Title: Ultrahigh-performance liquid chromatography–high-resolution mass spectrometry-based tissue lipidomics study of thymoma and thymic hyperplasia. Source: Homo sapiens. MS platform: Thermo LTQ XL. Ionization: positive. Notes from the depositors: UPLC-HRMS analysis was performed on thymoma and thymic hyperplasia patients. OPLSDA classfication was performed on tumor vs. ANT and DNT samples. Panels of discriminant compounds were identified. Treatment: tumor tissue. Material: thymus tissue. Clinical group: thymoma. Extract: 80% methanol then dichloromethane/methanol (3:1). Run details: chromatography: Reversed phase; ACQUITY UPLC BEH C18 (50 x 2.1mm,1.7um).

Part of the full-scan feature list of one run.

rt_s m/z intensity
913 662.642 6.7e3
913 670.596 6.2e3
913 429.336 5.6e3
913 618.241 4.9e3
913 933.265 4.8e3
913 198.701 4.5e3
913 268.299 4.5e3
913 966.002 4.3e3
914 822.716 3.3e4
914 637.658 2.4e4
914 795.688 1.2e4
914 796.701 1.1e4
914 198.710 8.7e3
914 577.601 7.0e3
914 684.647 4.1e3
915 560.574 4.2e4
915 620.632 2.8e4
915 848.730 7.6e3
915 786.657 5.6e3
915 665.689 5.3e3
915 944.785 5.3e3
916 663.673 1.0e4
916 966.810 6.5e3
916 228.149 6.2e3
917 817.713 5.1e4
917 586.590 1.7e4
917 724.642 1.0e4
917 911.728 6.4e3
917 283.018 4.4e3
918 878.742 1.8e4
918 597.598 1.0e4
918 696.610 9.5e3
918 880.760 9.3e3
918 750.658 8.9e3
918 722.626 7.5e3
918 995.863 6.6e3
918 963.794 6.5e3
918 892.780 5.5e3
918 910.714 5.3e3
918 874.650 4.7e3
918 936.762 4.4e3
919 906.774 6.7e4
919 856.712 3.7e4
919 862.747 3.1e4
919 852.726 5.9e3
919 992.848 5.5e3
919 664.657 5.5e3
919 965.811 5.3e3
920 836.731 1.2e4
920 715.584 1.1e4
920 103.645 9.5e3
920 668.652 7.3e3
920 937.777 5.0e3
920 935.729 4.9e3
921 958.804 7.5e4
921 930.773 6.8e4
921 636.627 3.3e4
921 137.045 2.4e4
921 909.710 7.5e3
921 697.614 5.1e3
921 488.392 4.8e3
922 960.820 6.5e4
922 760.642 1.4e4
922 804.680 1.0e4
922 880.713 9.4e3
922 1020.875 6.3e3
922 732.829 6.1e3
922 853.726 4.5e3
922 966.831 4.3e3
923 994.861 7.6e3
923 919.734 6.4e3
923 681.683 4.6e3
923 883.731 4.4e3
923 748.642 4.4e3
923 991.828 4.3e3
924 647.556 1.8e4
925 860.730 1.7e4
925 884.851 9.7e3
925 695.537 8.4e3
925 877.867 6.0e3
925 101.644 5.3e3
925 929.910 4.7e3
925 663.529 4.4e3
926 940.794 5.3e4
926 913.766 1.9e4
926 238.094 1.2e4
926 607.563 7.0e3
926 967.813 6.5e3
926 774.657 5.6e3
926 729.600 4.8e3
926 810.716 4.6e3
927 886.747 4.5e4
927 892.758 5.7e3
929 684.612 4.9e4
929 712.643 4.2e4
929 874.321 1.5e4
929 679.705 1.4e4
929 920.788 7.9e3
929 918.772 6.1e3
929 608.632 4.7e3
929 948.820 4.7e3
929 574.590 4.3e3
930 912.762 3.5e4
930 941.797 2.9e4
930 872.707 1.2e4
930 902.778 9.9e3
930 877.765 6.0e3
930 776.673 4.5e3
932 838.746 9.2e3
932 846.690 7.2e3
932 946.803 6.0e3
932 813.682 5.2e3
933 833.841 2.3e4
933 859.856 8.6e3
933 891.703 4.4e3
935 112.147 2.7e4
935 109.477 2.4e4
935 981.330 2.2e4
935 112.258 2.1e4
935 982.348 1.4e4
935 981.386 9.4e3
935 981.127 6.4e3
935 112.075 5.4e3
935 1031.285 4.6e4
935 112.036 2.9e4
935 981.229 2.3e4
935 1021.300 1.7e4
935 1037.337 1.4e4
935 1036.337 1.2e4
935 981.175 1.0e4
935 982.374 9.0e3
935 981.371 9.0e3
935 245.073 7.6e3
935 245.323 6.1e3
935 648.663 5.9e3
935 794.817 5.7e3
935 429.330 5.6e3
935 245.572 5.4e3
935 981.156 5.0e3
935 1007.282 5.0e3
936 695.700 1.5e4
936 876.762 1.0e4
936 273.493 9.4e3
936 909.792 8.9e3
936 796.700 7.1e3
936 874.747 6.7e3
936 125.070 5.0e3
936 983.188 4.3e3
936 851.750 4.2e3
937 934.805 7.4e4
937 790.690 5.2e4
937 788.673 4.7e4
937 816.704 4.3e4
937 560.574 3.4e4
937 744.651 3.3e4
937 632.631 6.3e3
937 903.781 6.2e3
937 577.601 4.8e3
937 912.732 4.6e3
938 906.774 5.7e4
938 762.658 4.7e4
938 699.593 4.2e4
938 824.731 8.3e3
938 881.760 6.1e3
938 937.747 5.3e3
939 960.820 4.8e4
939 864.762 3.4e4
939 196.819 1.3e4
939 586.589 1.1e4
939 928.792 7.3e3
939 240.268 6.3e3
939 900.762 6.2e3
939 830.660 5.7e3
939 691.705 5.1e3
939 979.832 4.5e3
939 158.117 4.4e3
940 130.086 2.3e4
940 698.627 8.2e3
941 752.674 1.6e4
941 894.799 5.4e3
941 839.750 4.8e3
942 814.689 2.1e4
942 842.720 1.8e4
942 760.860 6.6e3
942 921.749 5.9e3
942 855.739 5.4e3
943 847.856 4.8e3
943 882.755 4.1e3
944 588.606 4.4e4
944 724.642 1.9e4
944 268.299 1.2e4
944 895.734 9.5e3
944 871.733 7.6e3
944 894.719 6.0e3
944 124.038 4.4e3
944 986.834 4.2e3
945 665.689 2.0e4
945 101.868 1.6e4
945 605.632 5.6e3
946 778.689 2.5e4
